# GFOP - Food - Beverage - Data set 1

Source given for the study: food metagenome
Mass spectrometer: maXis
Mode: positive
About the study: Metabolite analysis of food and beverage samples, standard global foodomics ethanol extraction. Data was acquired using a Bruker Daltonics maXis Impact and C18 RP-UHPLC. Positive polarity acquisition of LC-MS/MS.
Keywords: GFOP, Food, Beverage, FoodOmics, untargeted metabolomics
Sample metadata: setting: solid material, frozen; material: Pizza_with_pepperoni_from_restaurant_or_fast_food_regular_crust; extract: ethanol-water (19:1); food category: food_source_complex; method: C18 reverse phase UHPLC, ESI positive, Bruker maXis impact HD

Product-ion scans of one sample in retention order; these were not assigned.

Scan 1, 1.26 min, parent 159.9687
# abundant (above 40% of base peak)
143.0735 144.0807
# less abundant (10-40%)
115.0535 117.0697
# low abundance (below 10%)
118.0661 127.0532 145.0841 155.0599

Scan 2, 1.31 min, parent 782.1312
# abundant (above 40% of base peak)
144.0811
# less abundant (10-40%)
145.0837 161.1081 622.0252
# low abundance (below 10%)
162.1104 623.0284

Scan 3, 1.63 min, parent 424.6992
# abundant (above 40% of base peak)
120.0814
# less abundant (10-40%)
255.1448 343.2063
# low abundance (below 10%)
110.0732 158.0915 173.0567 191.1181 288.0857

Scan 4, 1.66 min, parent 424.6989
# abundant (above 40% of base peak)
120.0819
# less abundant (10-40%)
121.0848 191.1190 255.1420 272.1694 288.0829 343.2096
# low abundance (below 10%)
70.0651 103.0562 140.0818 175.1203 192.1250 244.0900 344.2094

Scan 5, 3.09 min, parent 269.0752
# abundant (above 40% of base peak)
107.0257 116.0310 121.0235 130.0283 195.0333
# less abundant (10-40%)
98.0209 103.0548 104.0615 105.0702 108.0333 139.0336 177.0218 241.0369
# low abundance (below 10%)
121.0644

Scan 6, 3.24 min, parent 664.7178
# abundant (above 40% of base peak)
622.0291
# less abundant (10-40%)
246.1455 623.0300 646.8837
# low abundance (below 10%)
86.0980 133.0613 141.1054 355.1631 519.3134 540.0010 549.6458 549.9802 633.8928 647.3890

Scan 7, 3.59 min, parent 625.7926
# abundant (above 40% of base peak)
622.0297 623.0305
# less abundant (10-40%)
535.7589 536.2621 616.7859 617.2876 617.7873 624.0316
# low abundance (below 10%)
145.0504 536.7604 540.0037 541.0077 558.0134 592.3845

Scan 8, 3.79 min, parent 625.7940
# abundant (above 40% of base peak)
622.0288 623.0331
# less abundant (10-40%)
535.7620 536.2644 592.3876 616.7883 617.2898 624.0349
# low abundance (below 10%)
145.0492 536.7648 540.0051 541.0098 593.3879 617.7958

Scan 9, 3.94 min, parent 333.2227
# abundant (above 40% of base peak)
110.0720 166.0624 209.1410 251.1516
# less abundant (10-40%)
86.0980 149.0597 157.1352 164.1183 178.1345 223.1562 234.1240 237.1362
# low abundance (below 10%)
111.0767 210.1488

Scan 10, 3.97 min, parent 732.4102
# abundant (above 40% of base peak)
226.1192 322.1886 355.1637 435.2740 603.6670 604.0009 604.3356 636.6884 637.0236 662.4001 700.9029 701.4044 727.9153 728.4152

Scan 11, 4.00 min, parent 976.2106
# abundant (above 40% of base peak)
976.2104
# less abundant (10-40%)
969.8731 970.2066 970.5401
# low abundance (below 10%)
727.9153 728.4164 922.1924 957.8639 958.1985 958.5369 963.8715 964.2015 964.5367 970.8763

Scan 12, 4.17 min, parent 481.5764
# abundant (above 40% of base peak)
120.0810 177.1021
# less abundant (10-40%)
70.0672 110.0716 121.0843 129.1031 136.0760 166.0608 171.1156 207.1233 235.1208 303.1462 400.2034
# low abundance (below 10%)
231.1266

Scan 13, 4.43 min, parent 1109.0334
# abundant (above 40% of base peak)
415.2352 1109.0344
# less abundant (10-40%)
183.1501 211.1447 212.1035 226.1185 257.1250 354.1779 416.2378 482.2333 629.3059 950.9598 951.4600 951.9615

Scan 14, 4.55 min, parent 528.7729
# abundant (above 40% of base peak)
528.7730
# less abundant (10-40%)
416.3540 457.2076
# low abundance (below 10%)
85.0293 115.0397 127.0395 145.0504 161.1331 163.0591 255.2114 417.3577 457.7084 519.7673 520.2669

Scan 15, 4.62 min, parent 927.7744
# abundant (above 40% of base peak)
183.1504 211.1452 415.2359
# less abundant (10-40%)
159.0942 188.0704 205.0979 212.1040 226.1199 318.1812 354.1789 416.2381 690.3414 718.3467
# low abundance (below 10%)
70.0672

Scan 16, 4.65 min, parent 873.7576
# abundant (above 40% of base peak)
183.1500 188.0713 205.0981 415.2359 718.3431
# less abundant (10-40%)
159.0925 211.1453 212.1039 318.1831 416.2383 534.2223 605.2590 690.3466 719.3475

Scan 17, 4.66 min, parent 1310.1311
# abundant (above 40% of base peak)
1310.1327
# less abundant (10-40%)
415.2368 605.2607 690.3491 718.3439 719.3480
# low abundance (below 10%)
211.1445 416.2399 534.2212 546.2774 606.2595 647.3135 700.3326 929.4410

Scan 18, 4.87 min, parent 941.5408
# abundant (above 40% of base peak)
292.1306 421.1740 941.5399
# less abundant (10-40%)
136.0764 181.0981 354.1793 441.3100 730.3803 730.9557 731.4575 825.9570 826.4586 882.5009 883.0010

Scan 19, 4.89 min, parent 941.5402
# abundant (above 40% of base peak)
136.0765 226.1193 292.1302 354.1786 421.1738 941.5394
# less abundant (10-40%)
181.0979 211.1453 231.1714 441.3096 730.3792 730.9536 731.4586 825.9572

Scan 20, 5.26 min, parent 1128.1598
# abundant (above 40% of base peak)
261.1608 374.2466 794.4116 1128.1589
# less abundant (10-40%)
233.1664 292.1310 405.2153 421.1749 441.3109 537.3093 665.3695 795.4147 1013.0779 1094.6758

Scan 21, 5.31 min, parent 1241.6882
# abundant (above 40% of base peak)
226.1196 354.1789
# less abundant (10-40%)
101.0723 257.1252 441.3097 598.3002 730.9589 864.4542 864.9539 921.5008 1131.0797 1131.5812 1151.6978 1241.6874

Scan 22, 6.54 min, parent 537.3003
# abundant (above 40% of base peak)
104.1078 481.2339
# less abundant (10-40%)
146.9823 335.2586 482.2391 500.3139
# low abundance (below 10%)
86.0985 105.1103 184.0722 240.1008 335.1907 437.2108 471.1809 537.3009

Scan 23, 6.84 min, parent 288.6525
# abundant (above 40% of base peak)
184.0753 214.9414 256.0038
# less abundant (10-40%)
104.1092 125.0007 188.9221 196.9300 232.9472 237.9957 240.1013 252.9570 257.0059 270.9662 274.0109

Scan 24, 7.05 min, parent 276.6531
# abundant (above 40% of base peak)
184.0759 198.9709
# less abundant (10-40%)
104.1099 125.0007 136.9291 139.0317 149.0141 154.9422 163.0150 172.9544 180.9575 190.9628 210.9687 216.9810

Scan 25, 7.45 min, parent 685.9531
# abundant (above 40% of base peak)
89.0617 133.0860 177.1126 613.3443
# less abundant (10-40%)
102.0680 144.0768 155.0993 184.0737 188.1023 221.1386 437.2362 525.2943 569.3148 657.3694

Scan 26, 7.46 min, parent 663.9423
# abundant (above 40% of base peak)
133.0857 177.1128 622.0287
# less abundant (10-40%)
89.0597 144.0782 166.0904 188.1012 221.1372 481.2635 525.2885 623.0377 657.3693 658.3690 661.4470

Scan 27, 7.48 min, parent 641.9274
# abundant (above 40% of base peak)
89.0623 133.0873 177.1120 341.3072
# less abundant (10-40%)
144.0761 166.0891 188.0990 221.1337 227.1996 383.2028 507.2777 525.2820 526.2938 613.3418

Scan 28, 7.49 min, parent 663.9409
# abundant (above 40% of base peak)
383.2028 622.0259 661.4512
# less abundant (10-40%)
89.0620

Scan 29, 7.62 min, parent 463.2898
# abundant (above 40% of base peak)
155.0143 337.2735
# less abundant (10-40%)
98.9840 127.0158 183.0378 338.2775

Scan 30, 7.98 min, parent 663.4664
# abundant (above 40% of base peak)
663.4666
# less abundant (10-40%)
622.0275
# low abundance (below 10%)
184.0763 630.4502

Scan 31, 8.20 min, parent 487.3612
# abundant (above 40% of base peak)
487.3619
# less abundant (10-40%)
485.3479

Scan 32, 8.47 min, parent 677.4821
# abundant (above 40% of base peak)
677.4805
# less abundant (10-40%)
184.0724
# low abundance (below 10%)
350.2557 353.2685 577.5229 675.4449

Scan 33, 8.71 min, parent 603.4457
# abundant (above 40% of base peak)
603.4464

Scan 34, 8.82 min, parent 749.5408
# abundant (above 40% of base peak)
749.5413
# less abundant (10-40%)
385.2759
# low abundance (below 10%)
121.1022 184.0736 266.2843 279.2672 364.2583 386.2726 387.2773 607.5002 747.4852

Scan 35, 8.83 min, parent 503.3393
# abundant (above 40% of base peak)
503.3374
# low abundance (below 10%)
289.1654 333.1832

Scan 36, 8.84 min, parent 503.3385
# abundant (above 40% of base peak)
503.3383
# low abundance (below 10%)
289.1625 333.1868 377.2137

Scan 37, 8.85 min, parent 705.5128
# abundant (above 40% of base peak)
705.5137
# low abundance (below 10%)
184.0735

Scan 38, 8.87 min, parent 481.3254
# abundant (above 40% of base peak)
481.3240
# low abundance (below 10%)
333.1851 478.3220

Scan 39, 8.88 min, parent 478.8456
# abundant (above 40% of base peak)
377.2159

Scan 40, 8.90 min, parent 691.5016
# abundant (above 40% of base peak)
691.4965
# low abundance (below 10%)
184.0719 689.4809

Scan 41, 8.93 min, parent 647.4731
# abundant (above 40% of base peak)
647.4711
# low abundance (below 10%)
264.2662

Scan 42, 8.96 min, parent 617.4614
# abundant (above 40% of base peak)
617.4609
# less abundant (10-40%)
540.0057
# low abundance (below 10%)
289.9415 331.9533 333.9547 351.9574 353.9625 393.9721 413.9775 415.9729 455.9850 475.9944 477.9898 558.0186

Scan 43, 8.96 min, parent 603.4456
# abundant (above 40% of base peak)
603.4463
# low abundance (below 10%)
133.0874

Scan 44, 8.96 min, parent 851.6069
# abundant (above 40% of base peak)
851.6092
# low abundance (below 10%)
851.4472 852.0648

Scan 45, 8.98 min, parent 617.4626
# abundant (above 40% of base peak)
617.4608
# less abundant (10-40%)
540.0078
# low abundance (below 10%)
184.0736 289.9427 331.9535 351.9577 373.9614 393.9733 413.9769 415.9707 455.9886 475.9907 477.9893 558.0181

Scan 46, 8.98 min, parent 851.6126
# abundant (above 40% of base peak)
851.6086
# low abundance (below 10%)
89.0595

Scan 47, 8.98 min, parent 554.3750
# abundant (above 40% of base peak)
554.3738
# low abundance (below 10%)
223.0687 225.0387 289.1638 299.0646 300.0644 355.0701 356.0742 377.2149

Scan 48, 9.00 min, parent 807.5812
# abundant (above 40% of base peak)
807.5833
# low abundance (below 10%)
184.0732 185.0763 337.2777

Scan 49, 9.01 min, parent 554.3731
# abundant (above 40% of base peak)
554.3733
# low abundance (below 10%)
289.1603 333.1936 551.6467

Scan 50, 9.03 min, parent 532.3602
# abundant (above 40% of base peak)
532.3589
# low abundance (below 10%)
289.1615 333.1872 375.2073 529.4052

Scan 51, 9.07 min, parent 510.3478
# abundant (above 40% of base peak)
510.3457
# low abundance (below 10%)
89.0607 289.1630 333.1909 377.2136

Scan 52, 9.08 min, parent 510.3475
# abundant (above 40% of base peak)
510.3467
# low abundance (below 10%)
333.1884 377.2079 507.3326

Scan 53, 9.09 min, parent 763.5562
# abundant (above 40% of base peak)
763.5555
# less abundant (10-40%)
625.5206
# low abundance (below 10%)
164.0048 184.0739 203.1801 265.2569 339.2913 575.5037 577.5118 578.5277 621.4884 626.5264 627.5237 719.4709

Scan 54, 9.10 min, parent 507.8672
# abundant (above 40% of base peak)
289.1664 333.1913

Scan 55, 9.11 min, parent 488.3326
# abundant (above 40% of base peak)
488.3327
# low abundance (below 10%)
289.1608 377.1847 485.3849 485.8159

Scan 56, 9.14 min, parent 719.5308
# abundant (above 40% of base peak)
719.5300
# low abundance (below 10%)
184.0748 373.2304 575.5106 576.5106 577.5148

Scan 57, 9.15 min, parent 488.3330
# abundant (above 40% of base peak)
488.3330
# low abundance (below 10%)
289.1562 301.2087 334.1908 371.2492 373.2321 388.3211 485.3395

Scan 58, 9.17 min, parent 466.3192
# abundant (above 40% of base peak)
466.3196
# low abundance (below 10%)
463.2968 463.8126

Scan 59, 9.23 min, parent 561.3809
# abundant (above 40% of base peak)
561.3809
# low abundance (below 10%)
282.2815 331.2166 333.1895 377.2266 559.5131

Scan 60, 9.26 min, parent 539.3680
# abundant (above 40% of base peak)
539.3677
# low abundance (below 10%)
117.0927 133.0863 282.2775 289.1627 333.1836 334.1964 377.2080 419.2214 536.6161 537.6214

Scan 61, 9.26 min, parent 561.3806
# abundant (above 40% of base peak)
561.3801
# low abundance (below 10%)
559.3903

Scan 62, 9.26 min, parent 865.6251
# abundant (above 40% of base peak)
865.6245
# less abundant (10-40%)
863.6086
# low abundance (below 10%)
184.0735 605.5292 606.5504 666.4792 725.5558 726.5685

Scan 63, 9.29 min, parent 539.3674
# abundant (above 40% of base peak)
539.3673
# less abundant (10-40%)
536.6128
# low abundance (below 10%)
140.0702 331.1818 332.1857 333.1754 349.1919 367.2010 369.1943 372.2039 374.2096 375.1962 377.2145 537.6158

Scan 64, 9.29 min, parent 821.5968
# abundant (above 40% of base peak)
423.2728
# less abundant (10-40%)
424.2765 821.5981
# low abundance (below 10%)
425.2786

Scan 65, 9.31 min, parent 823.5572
# abundant (above 40% of base peak)
423.2727
# less abundant (10-40%)
424.2767 821.5984
# low abundance (below 10%)
425.2781

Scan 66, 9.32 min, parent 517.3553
# abundant (above 40% of base peak)
517.3535
# low abundance (below 10%)
184.0711 289.1650 333.1893 375.1982 377.2184 378.2131 421.2441 515.3651

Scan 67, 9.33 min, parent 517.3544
# abundant (above 40% of base peak)
517.3540
# low abundance (below 10%)
184.0703 289.1631 333.1809 377.2132

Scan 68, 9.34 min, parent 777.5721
# abundant (above 40% of base peak)
777.5710
# low abundance (below 10%)
146.9832 184.0731 385.2740 386.2794 595.4726 719.4686

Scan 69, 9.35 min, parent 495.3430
# abundant (above 40% of base peak)
495.3413
# low abundance (below 10%)
133.0853 184.0742 289.1642 377.2183 492.8401 493.2278

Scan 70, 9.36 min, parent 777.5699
# abundant (above 40% of base peak)
777.5707
# less abundant (10-40%)
184.0732
# low abundance (below 10%)
146.9823 385.2736 386.2756 573.4945 595.4738 596.4738 613.4808 719.4667

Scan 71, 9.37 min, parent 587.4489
# abundant (above 40% of base peak)
587.4503
# low abundance (below 10%)
587.5453

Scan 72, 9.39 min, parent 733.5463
# abundant (above 40% of base peak)
733.5451
# low abundance (below 10%)
184.0737 185.0768 575.5095 597.4837 730.4930 730.5407

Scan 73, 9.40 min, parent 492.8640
# abundant (above 40% of base peak)
239.2365 423.2731
# less abundant (10-40%)
424.2757
# low abundance (below 10%)
85.1019 95.0863 109.1036 137.1334 151.1500 221.2274 240.2453 257.0644 377.2204 491.3055

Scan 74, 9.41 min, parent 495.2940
# abundant (above 40% of base peak)
495.2935
# less abundant (10-40%)
423.2728
# low abundance (below 10%)
184.0734 424.2751 425.2852

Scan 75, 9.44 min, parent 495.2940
# abundant (above 40% of base peak)
495.2940
# less abundant (10-40%)
423.2723
# low abundance (below 10%)
184.0727 257.0677 424.2744 425.2744

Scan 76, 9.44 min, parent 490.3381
# abundant (above 40% of base peak)
239.2373 423.2737

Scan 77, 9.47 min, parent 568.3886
# abundant (above 40% of base peak)
568.3874
# low abundance (below 10%)
117.0920 281.2953 282.2779 310.3113 333.1906 377.2289 495.2918 496.2934

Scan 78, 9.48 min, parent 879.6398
# abundant (above 40% of base peak)
879.6388
# low abundance (below 10%)
305.9822

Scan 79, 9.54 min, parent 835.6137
# abundant (above 40% of base peak)
835.6135
# low abundance (below 10%)
184.0731 601.5201 820.4387 832.5894

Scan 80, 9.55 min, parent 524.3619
# abundant (above 40% of base peak)
524.3627
# low abundance (below 10%)
184.0697 289.1650 333.1894 377.2122 378.2231 381.3236 521.3110 522.3129 522.5988

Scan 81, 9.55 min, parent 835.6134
# abundant (above 40% of base peak)
835.6129
# low abundance (below 10%)
184.0745 575.5012 601.5179 832.5849

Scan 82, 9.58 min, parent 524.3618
# abundant (above 40% of base peak)
524.3617
# less abundant (10-40%)
522.6003
# low abundance (below 10%)
133.0878 184.0718 333.1897 377.2173 507.4077 521.3041

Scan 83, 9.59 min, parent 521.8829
# abundant (above 40% of base peak)
184.0757 377.2156
# less abundant (10-40%)
381.3327

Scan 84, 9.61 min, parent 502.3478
# abundant (above 40% of base peak)
502.3488
# low abundance (below 10%)
333.1939 365.1030 499.3966 500.3992

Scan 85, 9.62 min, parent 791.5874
# abundant (above 40% of base peak)
791.5870
# less abundant (10-40%)
184.0735
# low abundance (below 10%)
164.0107 185.0780 651.5361 652.5353 788.5180 788.6106 789.6193

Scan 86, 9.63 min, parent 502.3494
# abundant (above 40% of base peak)
502.3492
# low abundance (below 10%)
324.3288 333.1890 500.3996

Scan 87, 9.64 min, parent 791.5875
# abundant (above 40% of base peak)
791.5873
# less abundant (10-40%)
184.0734
# low abundance (below 10%)
185.0786 647.4924 649.5164 651.5334 652.5466 745.4736 788.5295 788.6157 789.5424 789.6245

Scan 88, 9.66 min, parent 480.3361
# abundant (above 40% of base peak)
480.3372
# less abundant (10-40%)
480.5180

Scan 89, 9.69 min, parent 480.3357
# abundant (above 40% of base peak)
480.3346
# low abundance (below 10%)
289.1642 339.2948

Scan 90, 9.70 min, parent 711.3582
# abundant (above 40% of base peak)
575.5032 711.3568
# less abundant (10-40%)
639.3372 640.3391
# low abundance (below 10%)
135.1180 184.0739 263.2380 306.2771 401.2617 473.1240 567.3159 568.3198 576.5081 708.1340

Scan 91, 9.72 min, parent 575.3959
# abundant (above 40% of base peak)
575.3953
# low abundance (below 10%)
573.4777
